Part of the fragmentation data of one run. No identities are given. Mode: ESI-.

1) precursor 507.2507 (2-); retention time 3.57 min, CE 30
284.0311   14,
285.0380   8,
313.0346   7,
314.0416   8,
397.2024   8,
463.1004   10,
470.2313   19,
470.7338   10,
486.2445   100,
486.7460   48,
487.2478   14,
925.4760   7,
955.4855   12,
957.5018   51

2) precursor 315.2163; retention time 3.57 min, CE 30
165.9900   6,
272.0312   6,
300.0259   100,
301.0294   14

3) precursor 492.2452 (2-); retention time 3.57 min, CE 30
113.0242   35,
298.0469   29,
329.0652   28,
398.2101   9,
439.3206   13,
449.1227   48,
455.2267   21,
471.2392   100,
471.7403   47,
472.2426   10,
617.3676   9,
765.4066   18,
925.4827   13,
927.4932   11

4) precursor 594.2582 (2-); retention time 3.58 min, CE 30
520.2573   6,
542.2520   5,
551.2570   6,
551.7603   4,
572.2626   100,
572.7637   58,
573.2659   12,
777.4013   6,
995.4816   10,
996.4883   5

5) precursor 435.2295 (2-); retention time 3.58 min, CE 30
113.0240   12,
249.0611   9,
316.1765   4,
332.1898   15,
332.6940   4,
405.2176   8,
811.4446   100,
812.4471   47,
813.4554   8

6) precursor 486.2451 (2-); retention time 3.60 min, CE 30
113.0240   8,
269.0443   13,
397.2029   15,
397.7045   6,
413.2155   10,
413.7176   4,
470.2316   36,
470.7331   16,
471.2347   4,
477.2400   4,
486.2444   100,
795.4130   16,
796.4173   6,
827.4379   9

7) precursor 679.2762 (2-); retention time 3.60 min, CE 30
284.0315   29,
285.0354   6,
299.0547   100,
300.0586   13,
329.0648   4,
486.2450   16,
486.7459   9,
1015.5063   46,
1016.5071   23,
1017.5197   6

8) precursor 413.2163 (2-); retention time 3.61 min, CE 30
87.0449   4,
89.0240   4,
101.0241   4,
113.0239   4,
382.1979   13,
382.6997   6,
397.2029   54,
397.7046   22,
398.2066   5,
403.2034   4,
413.2145   100,
695.3611   4,
707.3614   5,
765.4029   3

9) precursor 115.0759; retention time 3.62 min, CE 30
114.0557   6,
114.9337   3,
115.0760   100,
115.0973   1

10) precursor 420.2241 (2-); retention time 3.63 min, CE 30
89.0243   24,
96.9597   26,
101.0242   25,
113.0240   24,
201.1489   38,
247.1368   26,
359.2785   100,
360.2833   33,
361.2933   17,
485.3238   18,
617.3706   19,
661.3569   28,
781.4329   31,
782.4348   18

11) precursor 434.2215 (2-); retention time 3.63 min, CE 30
113.0239   37,
120.0121   27,
152.9951   31,
247.1359   37,
269.0444   57,
283.0229   42,
284.0313   60,
285.0372   42,
327.1804   25,
397.2031   37,
413.2163   100,
413.7180   35,
809.4299   27,
811.4439   88

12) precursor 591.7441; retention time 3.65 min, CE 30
269.0443   100,
270.0476   15,
285.0392   5,
413.2163   4

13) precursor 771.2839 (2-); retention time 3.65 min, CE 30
269.0442   90,
270.0476   11,
285.0391   81,
286.0421   10,
299.0545   5,
329.0657   4,
661.3538   9,
925.4747   9,
987.4752   100,
988.4777   44,
989.4791   7

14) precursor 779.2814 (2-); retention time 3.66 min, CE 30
285.0391   100,
286.0423   13,
661.3562   7,
925.4734   6,
987.4753   53,
988.4789   24,
989.4844   4

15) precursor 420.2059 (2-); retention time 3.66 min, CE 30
89.0241   4,
99.0083   2,
101.0240   6,
113.0239   5,
119.0344   3,
420.2053   100,
485.3254   6,
503.3346   6,
585.3403   4,
617.3663   7,
618.3695   3,
661.3557   9,
662.3596   4,
695.3597   2

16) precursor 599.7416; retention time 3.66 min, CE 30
96.9595   4,
151.0027   5,
269.0441   12,
285.0392   100,
286.0423   15,
329.0642   7,
413.2164   5,
420.2062   6

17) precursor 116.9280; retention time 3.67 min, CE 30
73.0292   10,
99.0084   1,
99.9254   4,
116.9280   100

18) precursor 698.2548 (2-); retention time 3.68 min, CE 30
269.0443   73,
270.0477   9,
285.0391   73,
286.0419   10,
661.3556   6,
841.4174   100,
842.4214   39,
843.4238   7

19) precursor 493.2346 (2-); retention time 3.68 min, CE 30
113.0239   5,
205.0709   4,
313.0342   5,
314.0414   5,
315.0488   3,
484.2297   4,
485.3241   7,
493.2339   100,
503.3338   5,
585.3408   3,
617.3669   7,
618.3696   3,
661.3560   11,
662.3618   4

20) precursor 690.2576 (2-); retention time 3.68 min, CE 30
269.0442   100,
270.0477   11,
285.0390   6,
661.3536   5,
841.4180   70,
842.4212   30,
843.4254   5

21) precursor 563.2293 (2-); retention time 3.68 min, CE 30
137.0238   4,
285.0391   100,
286.0422   13,
661.3539   6,
841.4185   59,
842.4218   24,
843.4224   4

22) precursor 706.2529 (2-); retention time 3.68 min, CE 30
285.0391   100,
286.0424   14,
661.3549   6,
841.4182   68,
842.4212   29,
843.4226   5

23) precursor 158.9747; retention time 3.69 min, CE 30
100.9332   100,
101.9333   6

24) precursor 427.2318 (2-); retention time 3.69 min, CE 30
96.9599   22,
100.9334   23,
113.0238   14,
116.9281   30,
268.0371   13,
269.0443   16,
293.0475   15,
327.2168   16,
347.0204   16,
373.1094   12,
384.2366   66,
391.1201   15,
795.4510   100,
796.4535   47

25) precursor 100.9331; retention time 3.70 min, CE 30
55.0187   1,
57.0343   2,
59.0136   2,
73.0292   6,
100.9332   100

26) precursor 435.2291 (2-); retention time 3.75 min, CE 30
96.9598   5,
101.0241   5,
113.0240   10,
151.9935   6,
152.9985   7,
243.0474   20,
244.0509   10,
269.0445   9,
649.3943   8,
809.4324   6,
810.4318   5,
811.4447   100,
812.4478   47,
813.4521   7

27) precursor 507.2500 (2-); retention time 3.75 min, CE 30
284.0312   8,
299.0172   9,
301.0335   10,
315.0494   13,
397.2022   10,
463.1003   73,
464.1040   15,
470.2314   31,
470.7331   16,
486.2444   100,
486.7458   53,
487.2478   15,
795.4147   12,
955.4880   14

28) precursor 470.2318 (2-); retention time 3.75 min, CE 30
113.0241   8,
131.0345   6,
143.0344   5,
205.0711   5,
269.0442   13,
439.3187   8,
470.2317   100,
487.3402   12,
569.3459   5,
601.3710   15,
602.3739   5,
645.3602   15,
646.3651   5,
765.4052   6

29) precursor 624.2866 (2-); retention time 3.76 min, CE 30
1145.5693   100,
1146.5729   59,
1147.5741   13

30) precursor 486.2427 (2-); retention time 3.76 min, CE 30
113.0241   12,
143.0344   7,
163.0605   7,
205.0709   12,
469.3305   9,
470.2306   15,
470.7329   7,
476.7333   7,
486.2415   100,
488.3436   8,
601.3718   20,
602.3749   12,
645.3613   24,
646.3652   14

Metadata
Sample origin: Medicago sativa (alfalfa silage)
Acquired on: Thermo Orbitrap Exploris 120
This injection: material: alfalfa silage; method: negative mode; treatment: no inoculation (water spray control); chromatography: Reversed phase; Phenomenex Kinetex HILIC (50 x 2.1 mm, 2.6 μm); sample source: CK Silage; factor: No inoculation
Dataset: Silage-derived flavonoids reprogram rumen microbiota to improve milk fat synthesis via rumen-mammary gland axis
